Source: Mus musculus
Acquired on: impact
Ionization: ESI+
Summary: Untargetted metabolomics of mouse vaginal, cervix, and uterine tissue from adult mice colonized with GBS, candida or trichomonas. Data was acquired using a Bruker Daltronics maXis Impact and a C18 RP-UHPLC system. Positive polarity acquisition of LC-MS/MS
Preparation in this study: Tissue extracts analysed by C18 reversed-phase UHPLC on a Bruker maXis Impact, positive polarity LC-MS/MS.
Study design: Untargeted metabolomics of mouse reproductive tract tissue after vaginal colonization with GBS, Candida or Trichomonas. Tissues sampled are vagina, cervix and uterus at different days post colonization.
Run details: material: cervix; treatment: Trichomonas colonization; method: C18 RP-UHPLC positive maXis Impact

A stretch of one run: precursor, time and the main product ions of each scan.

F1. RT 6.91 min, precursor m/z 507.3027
#mz Int.
507.3040 100
283.2614 20
341.3051 11
505.2910 10
504.3014 8
504.3540 8
184.0731 8
464.7504 6

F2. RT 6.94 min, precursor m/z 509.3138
#mz Int.
509.3140 100
507.3055 65
507.8056 27
507.2305 4
184.0777 3

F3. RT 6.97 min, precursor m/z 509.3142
#mz Int.
509.3157 100
507.3128 62
507.8017 15
463.2774 6
339.2928 4

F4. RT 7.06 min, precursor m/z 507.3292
#mz Int.
507.3294 100
461.2659 7
462.2690 3
341.3068 3
342.3091 1
155.0672 1
367.3219 1
505.3057 1
142.0588 1
421.2227 1
443.2550 1
195.0036 1
243.1217 1
381.1917 1
444.2572 1
339.2923 1

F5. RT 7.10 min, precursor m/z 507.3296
#mz Int.
507.3282 100
461.2666 7
367.3195 6
462.2700 4
341.3039 3
342.3118 2
381.1906 2
195.0023 2
368.3243 2
120.9662 1
142.0627 1
184.0751 1
505.3159 1
367.2686 1
461.1988 1
504.3056 1

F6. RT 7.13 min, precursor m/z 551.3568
#mz Int.
551.3554 100
184.0742 31
461.2647 10
104.1075 9
341.3066 6
462.2724 4
207.9980 4
489.2876 4
195.0041 3
342.3058 2
548.2906 2
367.3200 2
532.3776 2
185.0757 1
549.3066 1
425.2091 1
258.1111 1
199.0940 1

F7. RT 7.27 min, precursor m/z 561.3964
#mz Int.
561.3967 100
218.9945 4

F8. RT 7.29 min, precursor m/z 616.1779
#mz Int.
616.1785 100
557.1644 33
540.0062 26
477.9905 11
184.0722 9
558.1688 9
558.0209 7
393.9688 7
455.9910 6
614.1771 5
351.9631 4
557.0414 4

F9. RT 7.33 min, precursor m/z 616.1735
#mz Int.
616.1750 100
540.0060 42
557.1638 34
477.9886 14
558.1733 14
475.9979 12
558.0169 10
613.4067 9
393.9658 8
614.1820 7
413.9797 7
415.9733 7
288.9257 5
331.9548 5
351.9572 4
455.9864 4
269.9473 4
614.4049 4

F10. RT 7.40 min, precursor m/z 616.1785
#mz Int.
616.1774 100
533.3286 44
613.4053 38
613.9045 30
540.0021 28
557.1631 20
532.3303 18
312.3014 17
477.9925 14
475.9921 14
614.4192 14
184.0756 12
534.3221 11
311.2971 10
558.0190 9
614.1823 8
393.9699 7
331.9585 7

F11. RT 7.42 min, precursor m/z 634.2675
#mz Int.
311.2944 100
510.2819 47
634.2658 36
312.3002 29
204.0340 21
368.3555 17
184.0723 11
511.2914 6
205.0334 5
142.9391 4
313.2998 4
311.2326 4
364.2595 4
512.2820 4

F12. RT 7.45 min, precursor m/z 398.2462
#mz Int.
398.2464 100
396.2324 5
337.2046 3
184.0742 2

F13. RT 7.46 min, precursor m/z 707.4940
#mz Int.
707.4906 100
184.0733 17
628.2394 1
504.2688 1

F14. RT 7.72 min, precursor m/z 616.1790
#mz Int.
616.1763 100
557.1649 32
540.0034 26
477.9917 15
413.9754 15
558.0128 13
558.1772 12
455.9828 11
533.3399 10
312.3047 9
475.9926 9
393.9761 9
540.2913 9
613.3705 7
184.0690 7
614.3928 6
216.9237 6

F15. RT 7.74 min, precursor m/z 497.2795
#mz Int.
497.2780 100
441.2143 27
184.0772 13
437.2099 6
442.2188 6
495.5750 5
90.9774 5

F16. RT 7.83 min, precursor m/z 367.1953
#mz Int.
367.1950 100
209.0508 10
227.0618 9
267.0841 7
228.0711 6
155.0428 5

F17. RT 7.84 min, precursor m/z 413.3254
#mz Int.
413.3244 100
311.2957 36
367.1960 24
312.2988 16
368.1977 14
184.0735 8
331.2175 6

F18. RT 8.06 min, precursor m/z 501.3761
#mz Int.
501.3744 100
498.2842 10
499.2833 6
499.3209 5
158.9641 4

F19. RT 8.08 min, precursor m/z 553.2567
#mz Int.
553.2552 100
506.3589 7
419.1862 5
337.2021 4
550.6254 3

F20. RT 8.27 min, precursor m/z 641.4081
#mz Int.
641.4053 100
639.3918 60
283.2644 27
311.2985 9
284.2660 7
255.2320 6
638.3948 4
638.3410 2
301.2111 2
184.0741 2
639.2710 2

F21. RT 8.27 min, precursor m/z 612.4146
#mz Int.
612.4146 100
557.1725 5
301.2080 5
610.3588 2
371.2467 2

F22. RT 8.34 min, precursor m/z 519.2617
#mz Int.
519.2625 100
516.3950 17
517.4007 3

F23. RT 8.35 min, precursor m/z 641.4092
#mz Int.
641.4075 100
639.3925 17
283.2630 14
311.2955 5
255.2312 4
284.2685 4
638.3829 2
301.2134 1
312.2960 1
256.2387 1
285.2660 1

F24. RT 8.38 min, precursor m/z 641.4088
#mz Int.
641.4080 100
283.2641 16
639.3904 16
311.2940 5
255.2332 5
312.3003 2
284.2685 2
638.3840 1
639.4792 1
134.0580 1
256.2351 1
301.2119 1
377.2414 1
556.3702 1
638.4718 1
639.2684 1
297.2833 1

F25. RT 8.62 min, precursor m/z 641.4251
#mz Int.
283.2640 100
641.4319 98
311.2933 35
255.2314 33
284.2659 11
312.3002 8
639.3922 7
256.2367 4

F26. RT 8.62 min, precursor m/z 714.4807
#mz Int.
714.4823 100
575.5052 56
184.0750 31
576.5059 28
239.2373 10
577.5106 7
263.2374 6
711.4767 5
337.2746 5

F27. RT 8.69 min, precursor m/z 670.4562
#mz Int.
670.4565 100
283.2676 3
667.4249 3
311.2711 2
117.0928 2
389.2428 2

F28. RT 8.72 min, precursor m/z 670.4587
#mz Int.
670.4577 100
311.2954 4
667.4244 2
622.0298 2
364.9895 2
311.2587 2
283.2631 1
563.3765 1
668.6206 1
331.2075 1

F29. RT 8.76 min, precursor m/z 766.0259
#mz Int.
184.0738 100
766.0207 34
625.5194 14
164.0090 9
623.4991 8
185.0775 8
627.5282 7
577.5135 7
629.5530 7
764.5175 7
626.5248 6
578.5229 6
146.9838 5
226.9511 5
721.4792 4
186.0797 4

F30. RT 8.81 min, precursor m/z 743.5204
#mz Int.
184.0743 100
601.5186 67
602.5229 20
603.5370 19
703.4690 16
605.5460 12
164.0092 11
704.4694 7
605.4996 7
604.5389 6
185.0753 4
306.2775 4
120.9664 4
463.2259 4
95.0870 4
583.5008 4
263.2390 3
473.2948 3

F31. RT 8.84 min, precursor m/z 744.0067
#mz Int.
184.0741 100
601.5193 52
744.0045 20
602.5220 17
603.5306 14
703.4694 14
164.0092 11
605.5545 6
605.4926 6
185.0767 6
704.4714 6
120.9649 5
604.5301 5
279.2741 4
742.4722 4
121.1029 4
265.2531 3
263.2368 3

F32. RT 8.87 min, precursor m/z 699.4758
#mz Int.
184.0736 100
699.4794 61
311.2952 21
226.9519 12
339.2901 9
185.0789 5
313.2718 4
312.3002 3
158.9654 3
696.6382 3

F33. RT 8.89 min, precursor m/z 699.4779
#mz Int.
699.4804 100
184.0733 64
311.2936 22
339.2900 15
226.9533 7
312.3033 7
696.6481 4
697.4174 4
664.9529 4
697.6564 4
185.0762 3
674.7891 3
158.9662 3

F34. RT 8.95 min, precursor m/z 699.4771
#mz Int.
699.4777 100
184.0729 15
311.2969 10
339.2888 4
337.2800 4
633.1522 3
329.2434 3
697.4210 3
312.2860 2
226.9547 2
696.6468 2
697.6491 2
389.2538 2
158.9638 2
505.3311 1

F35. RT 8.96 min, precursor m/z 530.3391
#mz Int.
530.3411 100
527.3938 38
528.3963 22
528.3209 14
184.8909 5
226.9512 5

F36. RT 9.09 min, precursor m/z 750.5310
#mz Int.
184.0728 100
361.2763 52
387.2887 38
390.2785 19
611.5364 17
748.5252 17
747.4814 16
135.1190 13
609.5239 13
704.4770 12
164.0108 11
610.5322 10
364.2625 9
388.2964 9
748.6180 9
330.2770 9
362.2778 8
279.2672 7

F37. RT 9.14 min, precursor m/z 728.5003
#mz Int.
728.4998 100
184.0743 26
337.2745 11
146.9821 9
339.2877 7
361.2747 6
668.5043 6
585.5124 5
545.4501 4
362.2844 4
669.4547 3
725.8323 3
726.1635 3
725.5610 3
226.9543 3
666.4832 3
725.5137 3
338.2793 3

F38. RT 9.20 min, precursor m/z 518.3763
#mz Int.
361.1931 100
417.2568 51
473.3165 27
305.1304 26
362.1976 25
418.2588 17
474.3212 11
451.3777 5
363.1989 4
249.0704 3

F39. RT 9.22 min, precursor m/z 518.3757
#mz Int.
361.1926 100
417.2562 51
362.1948 31
473.3187 29
305.1313 23
418.2583 13
474.3212 13
306.1350 5
184.8907 4
363.1993 4

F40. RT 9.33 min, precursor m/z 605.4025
#mz Int.
605.4031 100
184.0730 49
602.4675 22
200.9524 12
603.4661 12
455.3459 9

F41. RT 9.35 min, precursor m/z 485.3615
#mz Int.
485.3623 100
429.3324 6
90.9788 5
184.8924 5

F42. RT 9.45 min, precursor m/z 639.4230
#mz Int.
283.2635 100
639.4272 83
255.2335 39
311.2957 39
284.2696 20
158.9656 10
312.2967 8
637.3876 5

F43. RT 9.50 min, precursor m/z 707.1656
#mz Int.
184.0742 100
707.1654 28
185.0764 9
703.8026 8
703.4728 7
704.1426 6
301.0575 4
688.4674 4
223.0663 4
355.0692 4
357.0715 4
705.5260 3

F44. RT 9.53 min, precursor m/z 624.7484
#mz Int.
622.0290 100
623.0314 16
540.0059 10
477.9888 4
558.0171 4

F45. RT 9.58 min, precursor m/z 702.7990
#mz Int.
184.0739 100
702.7990 22
226.9534 19
337.2757 16
339.2906 5
158.9646 4
185.0788 4
338.2724 4
124.9975 4
429.3226 4

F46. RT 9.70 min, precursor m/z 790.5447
#mz Int.
184.0743 100
164.0089 21
787.0437 20
605.5481 20
790.5342 20
649.5206 18
647.5019 14
787.5396 13
603.5342 12
606.5547 10
650.5240 9
185.0773 9
747.4981 8
604.5347 8
120.9677 8
627.5298 7
648.5021 7
788.0441 6

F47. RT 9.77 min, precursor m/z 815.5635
#mz Int.
184.0740 100
815.5641 74
207.9976 18
812.5247 16
185.0761 7
627.5336 6
813.5312 6
146.9832 5
226.9509 4
628.5267 4
605.5506 4
813.6740 3

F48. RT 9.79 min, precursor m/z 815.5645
#mz Int.
815.5634 100
184.0741 91
812.5204 16
207.9994 16
813.5338 7
185.0765 6
629.5441 4
226.9503 3
628.5297 3
167.9821 3

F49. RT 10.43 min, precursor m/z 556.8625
#mz Int.
264.2686 100
216.9224 32
252.2700 31
226.9527 31
265.2719 27
158.9669 18
282.2805 15
253.2749 12
129.9896 12
90.9779 10
80.9460 6
536.5061 6
518.5013 5
184.8918 4
519.4954 4
95.0863 4
218.9208 4
506.5049 4

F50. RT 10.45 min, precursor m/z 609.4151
#mz Int.
609.4124 100
200.9547 14
226.9476 11
129.9882 11
265.9636 7
158.9640 6
197.9788 4
283.2571 4

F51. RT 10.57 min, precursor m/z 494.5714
#mz Int.
494.5671 100
158.9642 17
90.9769 16
226.9522 15
184.8879 5
492.3150 4

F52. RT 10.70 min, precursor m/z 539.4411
#mz Int.
539.4418 100
129.9871 27
265.9630 18
158.9649 15
197.9745 10
226.9502 5
536.3443 5
200.9531 4
537.3560 4
90.9748 4

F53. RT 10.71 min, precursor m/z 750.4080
#mz Int.
709.3817 100
710.3825 49
711.3797 46
712.3829 16
226.9525 5
216.9216 4

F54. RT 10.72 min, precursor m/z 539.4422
#mz Int.
539.4399 100
129.9879 41
265.9621 18
158.9650 16
90.9779 15
226.9503 15
197.9794 12
200.9547 8
184.8906 5

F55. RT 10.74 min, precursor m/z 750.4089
#mz Int.
709.3804 100
711.3821 55
710.3852 49
712.3830 17
226.9522 5
713.3869 3

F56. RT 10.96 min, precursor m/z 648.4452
#mz Int.
648.4443 100
226.9526 19
216.9233 7
129.9888 6
90.9792 4
158.9624 4

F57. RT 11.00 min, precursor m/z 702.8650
#mz Int.
226.9525 100
158.9638 22
362.9249 13
90.9778 10
129.9880 9
294.9393 6
430.9125 6
265.9604 5
227.9558 4

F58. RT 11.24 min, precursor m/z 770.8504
#mz Int.
226.9523 100
158.9646 20
362.9268 18
430.9155 13
265.9642 9
294.9369 6
90.9782 6
727.4657 4
129.9904 4

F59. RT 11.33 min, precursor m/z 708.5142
#mz Int.
607.3928 100
663.4565 98
551.3306 75
495.2660 68
664.4572 49
608.3954 41
552.3334 34
265.9632 23
496.2692 22
226.9508 20
439.2076 14
609.3940 13
158.9630 12
551.2717 9
129.9881 8
665.4606 7
553.3376 6
663.3939 5

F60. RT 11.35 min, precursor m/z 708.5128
#mz Int.
607.3921 100
551.3299 83
663.4553 83
495.2675 72
664.4575 37
608.3947 35
552.3298 34
496.2743 21
265.9620 14
226.9517 14
439.2018 13
495.2166 8
129.9880 8
609.3962 7
665.4644 7
158.9638 5
553.3358 5
90.9773 5

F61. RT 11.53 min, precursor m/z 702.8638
#mz Int.
226.9527 100
158.9652 26
362.9267 12
90.9781 8
294.9394 7
227.9557 5
430.9168 5
265.9641 4

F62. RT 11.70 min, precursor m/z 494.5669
#mz Int.
494.5672 100
158.9648 30
226.9526 25
90.9775 23
270.3190 6
492.5559 5

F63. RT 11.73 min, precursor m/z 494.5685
#mz Int.
494.5674 100
158.9643 36
90.9770 21
226.9533 20
492.5487 7

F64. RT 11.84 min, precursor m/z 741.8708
#mz Int.
265.9636 100
226.9524 82
129.9875 30
401.9399 18
158.9659 17
197.9764 10
200.9513 10
362.9236 9
333.9457 9
266.9646 7
469.9243 6
430.9138 6
227.9597 5
265.8846 5

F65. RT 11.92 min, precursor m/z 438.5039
#mz Int.
438.5034 100
129.9885 11

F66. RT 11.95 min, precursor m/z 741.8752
#mz Int.
265.9626 100
226.9527 80
158.9664 20
129.9885 20
599.4991 9
401.9392 9
197.9768 9
362.9264 7
430.9149 6
265.8969 6
333.9456 5
469.9291 5
227.9550 5
266.9619 4

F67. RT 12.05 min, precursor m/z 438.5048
#mz Int.
438.5055 100
129.9888 7

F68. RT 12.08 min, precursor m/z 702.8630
#mz Int.
226.9522 100
158.9652 28
362.9263 13
430.9172 8
90.9765 7
227.9563 5
265.9643 3
129.9890 3

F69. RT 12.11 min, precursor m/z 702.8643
#mz Int.
226.9523 100
158.9653 26
362.9281 15
90.9769 7
294.9409 7
339.2902 6
430.9155 4
227.9573 4

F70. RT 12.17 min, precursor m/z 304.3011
#mz Int.
304.3010 100
80.0490 11

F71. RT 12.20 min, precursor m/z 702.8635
#mz Int.
226.9522 100
158.9646 21
362.9275 18
430.9127 8
90.9770 7
294.9403 6
227.9549 4

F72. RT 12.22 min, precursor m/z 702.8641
#mz Int.
226.9520 100
158.9641 22
362.9263 11
90.9778 7
430.9120 6
227.9538 5
294.9395 4
